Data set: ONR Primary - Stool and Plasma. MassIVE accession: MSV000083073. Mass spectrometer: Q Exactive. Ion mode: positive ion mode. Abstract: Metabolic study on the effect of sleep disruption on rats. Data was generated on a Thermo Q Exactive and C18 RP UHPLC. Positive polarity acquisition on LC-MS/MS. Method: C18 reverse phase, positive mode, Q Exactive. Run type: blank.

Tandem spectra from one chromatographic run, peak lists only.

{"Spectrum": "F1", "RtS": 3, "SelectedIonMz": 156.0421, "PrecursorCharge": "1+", "MZ": [156.0421,149.9846,133.9744,132.9758,132.9587,131.9743,130.0626,128.9507,115.9642,114.9653,114.9485,113.9640,108.9582,102.9488,90.9481,74.0970,73.9384,72.9378,55.9351], "rel_int": [1000,24,69,47,41,414,101,25,101,76,30,739,56,31,185,163,42,479,30]}

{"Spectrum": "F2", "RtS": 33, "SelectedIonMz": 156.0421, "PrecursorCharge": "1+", "MZ": [156.0420,133.9747,132.9765,131.9743,130.0630,115.9644,114.9649,113.9639,108.9586,90.9482,74.9381,74.0971,73.9382,72.9378], "rel_int": [1000,102,73,604,106,155,73,907,76,251,31,184,30,551]}

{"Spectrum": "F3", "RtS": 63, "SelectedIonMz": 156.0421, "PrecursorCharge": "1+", "MZ": [156.0420,144.9653,142.9671,133.9747,132.9759,132.9586,131.9743,130.0630,128.9510,115.9642,114.9654,113.9639,108.9586,96.9382,90.9481,74.9382,74.0971,72.9378,55.9351], "rel_int": [1000,20,21,22,57,24,431,128,19,125,57,630,55,24,170,27,162,441,27]}

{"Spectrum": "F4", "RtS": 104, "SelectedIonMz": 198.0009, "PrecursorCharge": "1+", "MZ": [198.0009,186.5409,174.9849,114.6087,70.4365,66.7723,64.5209,60.7468,54.9775,50.8759], "rel_int": [423,55,1000,51,50,53,51,50,48,41]}

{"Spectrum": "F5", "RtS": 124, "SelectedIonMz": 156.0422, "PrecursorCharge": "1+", "MZ": [156.0422,133.9748,132.9774,131.9744,130.0630,115.9644,114.9662,113.9640,108.9586,90.9482,74.9383,74.0971,73.9382,72.9378], "rel_int": [792,74,85,542,64,163,85,1000,87,260,34,115,50,589]}

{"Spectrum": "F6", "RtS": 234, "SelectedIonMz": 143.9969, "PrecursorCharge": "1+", "MZ": [122.0194,121.9662,120.9811,120.0238,102.9706,97.0079,84.9602,79.0183,56.9656], "rel_int": [1000,93,49,133,120,93,494,40,31]}

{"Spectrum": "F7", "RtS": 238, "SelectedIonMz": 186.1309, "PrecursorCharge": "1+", "MZ": [163.1147,145.1038,112.9159,98.9865,95.0164,93.0372,84.9601,79.0215,75.0268,74.0969,61.0112,55.9350], "rel_int": [1000,247,120,140,330,699,671,450,127,183,183,139]}

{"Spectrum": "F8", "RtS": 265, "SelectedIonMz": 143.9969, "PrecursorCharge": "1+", "MZ": [122.0194,121.9664,120.9812,120.0238,102.9707,97.0080,88.0237,84.9603,79.0185,56.9656], "rel_int": [1000,108,58,115,124,110,85,509,82,38]}

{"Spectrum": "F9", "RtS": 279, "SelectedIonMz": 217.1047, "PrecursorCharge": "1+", "MZ": [217.1044,199.0757,194.9437,170.9635,158.0302,157.0259,141.8681,137.1759,55.0186], "rel_int": [1000,129,110,77,75,118,76,71,60]}

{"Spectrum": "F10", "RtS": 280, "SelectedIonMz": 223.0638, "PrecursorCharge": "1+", "MZ": [223.0621,207.0330,199.9966,194.9923,177.9565,176.9802,155.9748,91.0581,79.9482], "rel_int": [598,145,1000,218,171,680,170,148,91]}

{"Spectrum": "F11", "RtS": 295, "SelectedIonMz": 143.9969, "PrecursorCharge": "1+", "MZ": [122.0194,121.9662,120.9809,120.0238,102.9707,97.0080,88.0236,84.9602,79.0184,56.9655], "rel_int": [1000,162,62,105,127,79,177,473,253,41]}

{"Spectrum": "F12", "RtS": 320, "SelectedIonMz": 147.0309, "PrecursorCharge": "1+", "MZ": [147.0302,142.0256,130.0288,124.0149,123.9644,123.0234,122.0194,107.0612,105.9543,105.0895,102.9898,97.0081,91.0539,88.9535,73.9533,64.9554,64.9280,62.9230,56.9654,55.9330], "rel_int": [67,200,236,1000,814,54,127,45,123,36,84,112,45,49,37,105,138,38,35,37]}

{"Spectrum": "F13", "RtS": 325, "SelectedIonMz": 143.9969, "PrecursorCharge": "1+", "MZ": [134.0125,122.0194,121.9663,120.9810,120.0238,102.9705,97.0080,88.0237,84.9602,79.0184,70.0131,62.9297,56.9656], "rel_int": [36,1000,257,59,97,174,88,363,572,434,30,47,64]}

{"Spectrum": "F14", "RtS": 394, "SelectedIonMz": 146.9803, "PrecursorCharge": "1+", "MZ": [146.9801,142.0253,130.0290,124.0150,123.9644,122.0193,106.8608,105.9540,104.9081,80.1046,64.9555,64.9279,56.9655], "rel_int": [45,56,121,413,1000,47,33,101,37,31,37,139,31]}

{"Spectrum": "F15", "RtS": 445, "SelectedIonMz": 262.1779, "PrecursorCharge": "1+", "MZ": [262.1778,233.8792,84.9601,59.9018], "rel_int": [1000,53,68,44]}

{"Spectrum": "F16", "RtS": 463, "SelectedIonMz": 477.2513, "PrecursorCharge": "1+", "MZ": [404.2138,403.2143,379.3516,364.1751,347.1873,329.1769,313.2744,309.9373,221.0106,216.9683,190.9998,164.9845,146.9742,116.9635], "rel_int": [139,1000,58,106,263,376,129,64,163,62,81,987,168,101]}

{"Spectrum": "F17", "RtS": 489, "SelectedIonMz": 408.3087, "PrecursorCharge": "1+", "MZ": [299.7486,266.1725,250.1778,249.1638,248.1628,236.1615,221.1746,206.1510,192.1357,178.1204,164.1042,150.0891,136.0735,122.0571,108.0421,95.0346,94.0268,81.0191], "rel_int": [36,225,647,46,85,76,215,190,76,123,114,132,100,47,107,42,388,1000]}

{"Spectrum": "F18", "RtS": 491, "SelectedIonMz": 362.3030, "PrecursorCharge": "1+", "MZ": [362.3026,250.1434,218.8443,90.9770], "rel_int": [1000,62,64,159]}

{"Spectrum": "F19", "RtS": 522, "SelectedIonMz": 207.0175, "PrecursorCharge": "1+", "MZ": [184.0014,165.9906,165.1131,156.9909,133.9747,116.9726,115.9643], "rel_int": [177,69,52,76,521,48,1000]}

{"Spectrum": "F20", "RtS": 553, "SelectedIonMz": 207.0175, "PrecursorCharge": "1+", "MZ": [184.0015,166.0973,165.9908,165.1131,156.9906,133.9747,116.9725,115.9643], "rel_int": [159,31,78,83,103,440,56,1000]}

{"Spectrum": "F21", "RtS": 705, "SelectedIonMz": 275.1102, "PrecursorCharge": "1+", "MZ": [275.1100,107.9673,95.0602,88.0761,59.0390,54.9910], "rel_int": [1000,213,99,139,82,85]}

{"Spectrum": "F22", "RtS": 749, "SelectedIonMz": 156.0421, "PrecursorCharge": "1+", "MZ": [156.0420,149.9846,144.9659,133.9744,132.9755,132.9588,131.9743,130.0629,115.9641,114.9649,114.9484,113.9639,108.9584,90.9481,74.9379,74.0971,73.9382,72.9378], "rel_int": [985,32,32,78,69,68,633,124,135,89,42,1000,80,278,42,161,65,639]}
